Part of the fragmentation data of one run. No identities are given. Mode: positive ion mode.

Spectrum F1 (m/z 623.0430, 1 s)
331.9540 12
351.9604 5
353.9558 6
393.9710 22
395.9665 4
413.9747 10
415.9730 13
455.9873 20
457.9822 6
475.9953 20
477.9884 30
540.0057 100
541.0114 9
558.0178 33
559.0208 4

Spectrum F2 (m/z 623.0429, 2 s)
331.9549 8
351.9636 6
353.9514 4
393.9711 15
413.9764 14
415.9732 12
455.9882 17
457.9816 6
475.9960 17
477.9898 32
540.0061 100
541.0085 12
558.0175 29

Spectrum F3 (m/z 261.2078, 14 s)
60.0559 5
71.0604 14
85.0505 11
88.0865 9
113.0823 9
130.1084 100
131.1106 3
132.1020 36
133.1042 2

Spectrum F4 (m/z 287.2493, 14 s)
60.0552 5
71.0609 4
84.0799 7
100.0755 100
101.0778 6
112.1117 10
130.1084 35
160.0969 5
160.1338 14
171.1495 12

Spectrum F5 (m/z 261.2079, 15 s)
60.0560 6
71.0604 13
84.0808 2
85.0504 13
88.0872 10
113.0819 12
130.1086 100
131.1091 3
132.1023 34

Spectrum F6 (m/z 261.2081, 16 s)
60.0552 3
70.0658 4
71.0601 14
84.0817 10
85.0510 5
86.0978 3
88.0865 11
113.0811 11
130.1086 100
132.1014 37

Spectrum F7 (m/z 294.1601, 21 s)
84.0448 12
86.0958 32
87.0312 15
88.0398 17
96.0458 12
97.0290 16
98.0964 14
112.0377 21
114.0535 10
126.0556 14
127.0389 15
128.1066 26
132.1021 11
138.0540 26
143.0588 10
144.0638 12
161.0679 29
164.1073 9
212.1265 26
230.1385 100
231.1416 11
258.1326 17

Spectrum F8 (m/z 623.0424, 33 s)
331.9548 9
351.9590 8
373.9644 6
393.9711 15
413.9764 8
415.9709 8
455.9857 13
457.9840 6
475.9944 19
477.9868 31
540.0059 100
541.0120 10
558.0168 29

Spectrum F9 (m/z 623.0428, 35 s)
143.0696 6
331.9517 7
393.9723 15
413.9770 9
415.9734 10
455.9868 17
457.9775 6
475.9944 21
477.9898 31
540.0049 100
541.0095 10
558.0172 28

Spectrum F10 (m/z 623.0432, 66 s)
125.9919 5
289.9403 6
290.9265 4
331.9528 7
351.9607 6
353.9550 5
393.9688 12
413.9770 17
415.9714 10
455.9846 22
457.9791 4
475.9958 22
477.9901 34
478.9803 6
540.0060 100
541.0081 9
558.0178 34
559.0130 4
602.0244 5

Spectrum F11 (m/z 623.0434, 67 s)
289.9428 5
331.9534 9
351.9634 7
353.9535 5
393.9708 19
395.9689 5
413.9747 14
415.9732 14
455.9873 25
457.9848 5
475.9940 16
477.9904 42
478.9932 5
540.0058 100
541.0090 8
558.0189 29

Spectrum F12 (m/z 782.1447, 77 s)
115.0531 4
144.0812 100
145.0837 5
157.0857 7
161.1086 13
286.1108 5
308.9479 4
622.0325 14

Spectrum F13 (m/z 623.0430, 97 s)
289.9438 7
291.9411 5
331.9536 10
351.9601 5
393.9718 17
413.9795 12
415.9739 13
455.9865 17
457.9850 9
475.9936 25
477.9911 30
478.9859 5
540.0059 100
541.0086 9
558.0186 32
559.0197 4

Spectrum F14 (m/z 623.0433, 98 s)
289.9431 5
331.9547 7
351.9584 7
353.9573 6
393.9700 13
413.9742 10
415.9740 13
455.9873 17
457.9865 7
475.9938 22
477.9882 39
540.0055 100
541.0075 14
558.0172 24

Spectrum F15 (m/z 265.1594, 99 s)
103.0545 36
104.0553 8
118.0612 3
119.0724 3
120.0809 100
121.0819 10
202.0204 3
203.0017 5
236.0308 4

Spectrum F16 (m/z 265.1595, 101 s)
84.0803 4
91.0542 5
93.0691 11
103.0542 36
104.0556 5
120.0805 100
121.0864 9
172.0071 4
185.0200 5
202.0176 7
202.9929 3
210.0434 4
220.0325 5
221.0239 4
239.0230 4

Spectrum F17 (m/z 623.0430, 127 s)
289.9420 5
331.9515 6
351.9600 5
393.9696 24
395.9669 5
413.9767 13
415.9747 15
455.9902 14
457.9893 6
475.9938 16
477.9896 43
540.0057 100
541.0104 11
558.0179 36

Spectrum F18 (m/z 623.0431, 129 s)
289.9436 4
331.9538 7
333.9481 4
351.9589 7
393.9734 17
413.9756 12
415.9744 11
455.9873 16
457.9861 4
475.9919 21
477.9883 36
540.0069 100
541.0086 12
558.0164 30

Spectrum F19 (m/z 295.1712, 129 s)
91.0539 35
119.0490 61
120.0798 7
122.0714 5
136.0753 100
137.0770 6
163.0400 10
176.9417 9
235.1136 6

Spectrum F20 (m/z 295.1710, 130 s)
70.0650 5
84.0806 7
84.9612 9
91.0543 88
92.0588 11
107.0471 20
118.0644 8
119.0487 64
120.0542 7
120.0810 8
123.0430 8
134.0832 5
136.0752 100
137.0790 19
140.9158 6
158.9286 10
163.0409 6
190.0834 5
199.0548 6

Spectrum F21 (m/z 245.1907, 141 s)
69.0687 10
84.0798 11
86.0962 100
87.0981 8
197.0698 7
215.0812 8
223.9589 5

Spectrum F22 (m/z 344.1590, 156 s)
70.0651 17
72.0793 7
86.0977 22
110.0725 7
139.0224 13
140.0667 7
141.1024 11
142.0859 14
146.0625 7
148.0776 8
149.0829 9
150.0912 7
152.0563 19
153.0589 7
156.1012 20
180.0470 17
181.0565 45
182.0602 7
183.0526 7
201.1225 22
224.0731 31
270.0805 100

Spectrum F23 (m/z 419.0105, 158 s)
81.0338 16
85.0275 17
98.9759 24
102.0573 14
110.9760 27
124.9929 14
127.0390 18
145.0065 16
158.9943 15
163.0162 13
182.9957 40
201.0074 54
218.9711 20
219.0184 29
221.0179 78
223.0160 24
236.9834 26
237.0268 34
238.9843 100
240.9810 44
290.9945 19
309.0024 13

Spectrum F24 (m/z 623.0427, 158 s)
266.0378 5
289.9429 6
331.9546 6
351.9572 5
393.9706 18
413.9794 8
415.9751 16
455.9874 20
475.9937 19
477.9906 34
478.9896 5
540.0063 100
541.0061 9
558.0181 22

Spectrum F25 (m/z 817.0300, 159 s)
221.0189 5
238.9835 4
318.0049 2
326.9825 3
416.9911 2
417.9934 3
419.0035 100
420.0076 13
421.0017 93
422.0042 11
422.9987 23
424.0004 2

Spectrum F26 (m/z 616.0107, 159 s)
145.0042 22
163.0154 70
165.0108 25
198.9911 31
308.9966 31
317.0035 63
318.0020 67
319.0005 32
325.9834 35
326.9822 74
327.9812 58
415.9948 63
416.5026 21
416.9926 100
417.4970 29
417.9920 100
418.4932 29
418.9902 50
420.9986 26
422.0080 27
423.0017 52
472.9406 21

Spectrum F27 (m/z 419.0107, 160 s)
85.0283 40
97.0278 21
98.9746 20
102.9942 20
110.9752 62
128.9867 25
145.0038 19
146.9507 22
158.9967 49
163.0156 29
170.9959 28
182.9964 81
189.0068 28
201.0063 97
218.9734 37
219.0185 90
221.0186 100
223.0153 19
236.9813 17
237.0275 50
238.9838 98
240.9834 51

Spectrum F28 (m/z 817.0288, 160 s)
163.0152 2
221.0192 6
238.9835 4
240.9817 3
317.0024 2
326.9846 3
327.9833 2
415.9930 2
416.9934 5
417.9906 4
419.0035 100
420.0065 14
421.0008 86
422.0035 11
422.9988 20

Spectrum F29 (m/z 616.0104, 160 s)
163.0150 100
198.9933 32
200.9892 27
226.9932 25
227.9906 29
235.9757 22
307.9976 30
317.0040 35
318.0017 83
318.9981 19
325.9845 48
326.9832 83
327.9820 46
415.9958 44
416.9937 82
417.4964 28
417.9909 65
418.4939 27
418.9895 25
422.9988 45
470.9485 33
472.9406 23

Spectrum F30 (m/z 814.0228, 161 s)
415.9943 8
416.4964 3
416.9943 11
417.4968 4
417.9930 13
418.4962 2
419.0033 100
420.0089 10
421.0012 59
422.0053 4
422.9998 6

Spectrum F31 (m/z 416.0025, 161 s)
85.0282 18
86.0959 32
121.0063 28
127.0393 14
145.0056 15
163.0159 25
182.9991 17
187.0735 13
198.9937 40
201.0046 12
218.9750 26
219.0167 19
221.0183 83
227.9961 14
236.9821 18
237.0280 19
238.9851 100
290.9928 31
309.0049 24
326.9702 27
328.9674 15
344.9850 18

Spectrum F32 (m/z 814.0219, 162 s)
415.2195 3
415.9957 5
416.9945 10
417.4920 3
417.9924 8
418.4951 3
419.0035 100
420.0040 8
421.0015 60
422.0059 3
423.0009 7

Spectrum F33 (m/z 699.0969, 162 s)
226.0233 3
236.9849 5
238.9882 3
244.1286 4
291.9758 3
301.0737 100
302.0746 18
303.0721 7
419.0014 21
420.0114 3
420.9958 16
422.9993 8
433.1843 3
470.9502 3
644.0121 5

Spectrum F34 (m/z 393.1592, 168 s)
72.0809 9
73.0829 5
84.0818 9
86.0956 12
116.0722 6
120.0809 25
136.0735 13
158.9747 5
165.0592 5
182.0790 5
183.1089 6
187.0904 6
216.0879 100
217.0911 13
218.1006 8
230.1021 17
240.0874 45
241.0902 12
258.1014 6
272.1155 5
300.1093 38
361.1206 5

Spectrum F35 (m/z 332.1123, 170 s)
70.0647 14
72.0820 7
84.0805 10
86.0951 26
93.0691 19
110.0721 9
120.0812 55
121.0849 11
133.0385 15
136.0775 40
137.0799 7
138.0956 10
150.0905 38
151.0491 48
151.0993 14
152.0540 8
166.0333 8
166.1038 6
181.0528 10
182.0625 100
183.0674 8
300.0940 7

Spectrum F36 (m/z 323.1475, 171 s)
70.0669 5
72.0803 8
107.0503 4
120.0800 8
136.0783 6
146.0605 4
147.0652 9
150.0361 4
159.0312 10
170.0618 4
177.0417 5
177.1009 4
178.0315 100
179.0343 13
180.0272 6
180.1250 6
204.0480 15
206.0627 9
224.0376 11
232.1272 5
244.1690 4
267.0786 9

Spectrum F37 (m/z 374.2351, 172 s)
70.0672 6
84.0439 16
84.0796 11
86.0962 100
102.0517 11
110.0740 7
115.0491 5
120.0798 10
124.1133 5
129.0657 27
129.1024 5
131.0835 6
132.1054 8
140.0707 6
152.1062 5
159.0930 6
169.1349 5
196.1433 6
197.1264 25
215.1402 23
234.0754 9
291.0258 7

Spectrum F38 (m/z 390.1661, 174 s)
72.0810 14
84.0814 15
86.0973 13
120.0789 22
129.1013 11
130.0661 11
131.0495 9
132.0821 8
133.0534 9
134.0596 15
136.0755 11
148.0751 71
149.0832 100
150.0900 16
168.0073 30
205.0160 10
226.1223 11
289.1533 8
299.0589 51
301.0541 9
316.0862 74
317.0872 9

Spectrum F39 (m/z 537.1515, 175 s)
86.0967 6
129.1052 6
136.0748 7
166.0963 5
171.0785 7
187.1075 10
193.0231 5
197.1281 7
201.1230 9
205.0166 75
205.0877 5
206.0258 5
211.1147 5
212.1277 5
223.0280 100
241.0374 70
242.0422 12
259.0453 7
272.0982 7
371.0813 18
377.2563 6
389.0932 10

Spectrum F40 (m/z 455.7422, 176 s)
70.0651 11
72.0825 12
120.0811 14
136.0751 14
159.0762 17
187.0725 13
201.1267 10
205.1315 8
206.1182 100
207.1199 9
220.1319 14
221.1249 10
222.1134 75
229.1541 11
276.2040 24
277.1884 13
292.2028 19
293.1863 19
294.2193 20
310.2067 20
355.1718 12
441.2408 32

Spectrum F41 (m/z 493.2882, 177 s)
70.0635 16
112.1118 8
116.0697 12
119.0488 45
120.0557 18
120.0813 18
129.1375 16
147.0770 9
155.1175 23
167.0800 10
189.0872 10
215.1429 14
229.2021 33
251.0724 39
253.0879 14
261.0897 11
265.0850 100
266.0868 27
322.1430 14
348.1659 10
450.2418 10
464.2513 12

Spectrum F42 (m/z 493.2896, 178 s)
84.0810 7
98.0949 15
100.0754 9
110.0725 7
119.0478 11
120.0564 7
129.1376 11
155.1184 25
156.1204 7
171.1494 6
212.1769 7
214.1916 8
229.2024 21
251.0718 36
252.0711 7
265.0861 100
266.0883 28
322.1489 11
348.1579 9
419.1960 6
464.2538 10
476.2526 10

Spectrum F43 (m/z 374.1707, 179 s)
84.0449 9
84.0812 8
86.0963 27
120.0804 22
132.0792 8
134.0583 5
137.0462 5
148.0737 18
149.0816 15
152.0147 15
153.0214 34
163.0210 9
226.0856 13
250.0872 7
255.0697 9
266.1025 8
283.0645 85
284.0680 17
285.0637 9
300.0898 100
301.0942 21
302.0883 7

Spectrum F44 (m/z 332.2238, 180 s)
72.0787 6
84.0795 9
86.0953 100
87.0523 6
103.0494 6
107.0843 6
110.0707 13
112.9935 5
115.0830 6
120.0799 10
122.0624 6
123.0452 10
126.0671 6
128.1065 16
129.1123 11
158.0214 5
158.0920 7
163.0722 7
173.1277 94
209.0443 5
242.0831 5
282.1317 5

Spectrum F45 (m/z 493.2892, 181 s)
84.0797 5
98.0969 7
100.0759 6
112.1116 7
119.0491 19
120.0561 13
129.1383 8
155.1177 34
212.1758 6
214.1906 10
229.2028 20
230.2064 5
251.0702 33
252.0740 4
265.0858 100
266.0888 17
269.0810 4
322.1447 7
419.1978 7
450.2388 8
464.2531 11
476.2542 9

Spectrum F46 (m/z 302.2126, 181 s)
84.0801 13
86.0962 100
102.0902 6
110.0712 21
114.0647 5
120.0799 17
120.9969 5
129.1029 6
138.0911 9
142.0567 5
143.1172 33
187.1305 5
197.0741 7
213.0424 8

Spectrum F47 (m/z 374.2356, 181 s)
70.0647 14
83.0599 8
84.0444 48
84.0818 18
86.0963 100
102.0542 22
113.0727 13
120.0820 15
129.0647 21
132.0999 13
141.0663 10
156.0764 11
186.0930 9
196.1449 19
197.1253 20
215.1393 24
224.1474 8
240.1396 11
252.1344 8
270.1477 18
283.0645 18
300.0941 27

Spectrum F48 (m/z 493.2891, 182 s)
84.0813 5
98.0958 8
100.0754 7
112.1117 12
119.0488 17
120.0562 11
129.1389 9
155.1174 37
169.1335 5
212.1762 5
214.1915 9
229.2017 25
251.0710 29
252.0744 6
253.0845 6
265.0852 100
266.0901 21
322.1440 9
419.1981 5
450.2378 9
464.2559 11
476.2568 7

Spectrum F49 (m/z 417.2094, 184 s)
70.0644 5
72.0800 17
84.0807 4
86.0973 5
91.0530 3
110.0700 4
114.0921 3
123.0438 76
124.0467 4
129.1026 4
136.0758 3
137.0619 5
157.1340 3
159.0896 3
165.0544 26
166.0560 2
183.1137 4
235.1436 2
236.1281 100
237.1298 13
253.1539 68
254.1581 14

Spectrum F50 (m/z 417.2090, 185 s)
72.0807 19
86.0945 2
123.0436 91
124.0482 7
165.0542 36
166.0594 6
236.1280 100
237.1301 20
253.1552 43
254.1574 10

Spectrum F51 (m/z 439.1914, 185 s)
72.0806 9
107.0488 16
112.1109 2
149.0589 6
205.1332 15
206.1176 100
207.1213 7
220.1330 7
223.1436 3
276.2059 7
277.1913 11
294.2173 5
425.2428 6

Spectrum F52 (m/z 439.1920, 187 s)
72.0808 7
107.0491 16
112.1111 2
149.0590 8
205.1335 20
206.1176 100
207.1220 5
220.1327 6
223.1459 4
276.2062 4
277.1908 10
294.2185 7
425.2439 5

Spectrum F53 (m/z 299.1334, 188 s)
70.0647 6
86.0967 4
91.0535 6
103.0535 17
115.0545 7
116.0635 5
121.0654 12
123.0433 100
124.0475 19
129.1018 4
130.0672 5
131.0485 16
133.0618 13
137.0603 7
139.0761 4
143.1185 5
145.0648 11
148.0524 5
149.0587 13
158.9288 4
161.0649 4
162.1024 5

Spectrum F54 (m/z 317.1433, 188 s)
77.0382 8
86.0969 9
91.0539 9
117.0574 9
120.0799 15
121.0847 6
123.0435 100
124.0452 6
130.0655 16
131.0543 6
132.0805 46
135.0538 14
136.0744 9
142.0659 11
144.0793 12
150.0914 23
159.0909 45
160.0937 10
167.0361 5
170.0603 8
182.0640 38
188.0705 5

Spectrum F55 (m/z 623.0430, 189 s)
289.9437 6
331.9499 5
351.9594 6
393.9724 15
413.9783 13
415.9719 8
455.9872 13
457.9820 6
475.9946 11
477.9872 23
540.0065 100
541.0080 10
558.0190 29

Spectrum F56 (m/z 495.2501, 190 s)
70.0652 14
86.0959 68
101.0713 14
110.0728 17
120.0796 20
129.1024 29
134.0636 14
136.0756 33
148.0765 14
156.0746 16
171.1483 14
173.1258 18
180.1028 23
217.1060 17
228.1311 19
246.1398 14
265.0884 29
281.1243 14
404.1716 17
418.0365 15
437.2367 100
493.2778 39

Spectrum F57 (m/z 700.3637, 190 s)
102.0544 7
147.0773 7
201.1253 22
213.1242 22
215.1377 8
229.1547 100
230.1585 14
244.0950 14
245.1325 11
286.1409 12
343.1596 10
359.1205 13
444.2123 9
462.2475 7
470.2582 7
472.2017 27
500.4092 6
522.2802 6
591.2296 7
622.0261 6
644.0334 7
669.2926 6

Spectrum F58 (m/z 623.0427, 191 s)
289.9447 5
331.9499 9
351.9600 10
393.9740 19
413.9744 8
415.9718 13
455.9865 21
457.9852 6
475.9930 19
477.9889 38
478.9918 5
540.0056 100
541.0083 14
558.0161 29
559.0179 5

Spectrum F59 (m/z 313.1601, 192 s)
84.0811 4
91.0540 5
93.0711 5
103.0540 15
108.0805 5
120.0810 100
121.0835 3
132.9942 4
134.0498 2
136.0761 12
137.0839 7
140.0722 2
149.0719 12
160.9882 3
166.0859 2
168.0482 24
169.0541 3
179.0080 2
249.1629 2
268.1111 5
283.1294 2

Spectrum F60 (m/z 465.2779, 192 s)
72.0801 15
86.0947 12
110.0701 10
111.0752 5
119.0486 5
120.0811 18
121.0837 5
132.1012 11
136.0747 100
137.0775 7
180.1022 5
184.0694 5
207.1114 71
208.1131 12
220.1548 4
231.1679 5
235.1046 33
235.1430 15
253.1166 5
305.1268 5
323.1256 5
463.2143 6

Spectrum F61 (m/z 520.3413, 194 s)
70.0634 5
86.0942 9
89.0595 100
123.0425 6
126.0570 5
129.1047 11
132.0777 7
133.0861 100
134.0922 7
159.0908 7
177.1119 28
181.0249 7
200.1405 9
201.1199 7
205.0886 6
211.1458 6
221.1386 16
242.1541 5
323.1131 6
366.0481 6
503.3043 12
518.2435 7

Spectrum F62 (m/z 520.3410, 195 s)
72.0802 14
84.0797 20
86.0978 54
89.0592 48
120.0779 29
129.1031 40
133.0850 31
136.0759 28
156.1014 26
173.1287 27
183.1182 18
187.1077 25
200.1413 56
201.1240 100
202.1235 27
228.1374 15
229.1170 20
247.1359 13
299.1636 16
312.1503 32
315.2021 13
330.1633 18

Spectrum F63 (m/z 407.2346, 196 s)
84.0448 31
84.0818 9
85.0818 10
86.0959 28
88.0394 8
102.0537 16
110.0741 9
117.0700 8
120.0807 100
123.0427 8
130.0534 9
166.0837 12
186.0904 22
188.0775 11
196.1434 15
214.1580 9
215.1407 8
225.1250 8
231.1130 15
244.1273 8
249.1214 17
405.2083 8

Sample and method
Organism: Homo sapiens
Mass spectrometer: maXis
Preparation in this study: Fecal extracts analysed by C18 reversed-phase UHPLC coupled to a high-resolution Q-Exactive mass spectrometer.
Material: feces
Clinical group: inflammatory bowel disease
Project: IBD Severity Part 2 Human Samples
Keywords: Human, IBD, Fecal, Serum
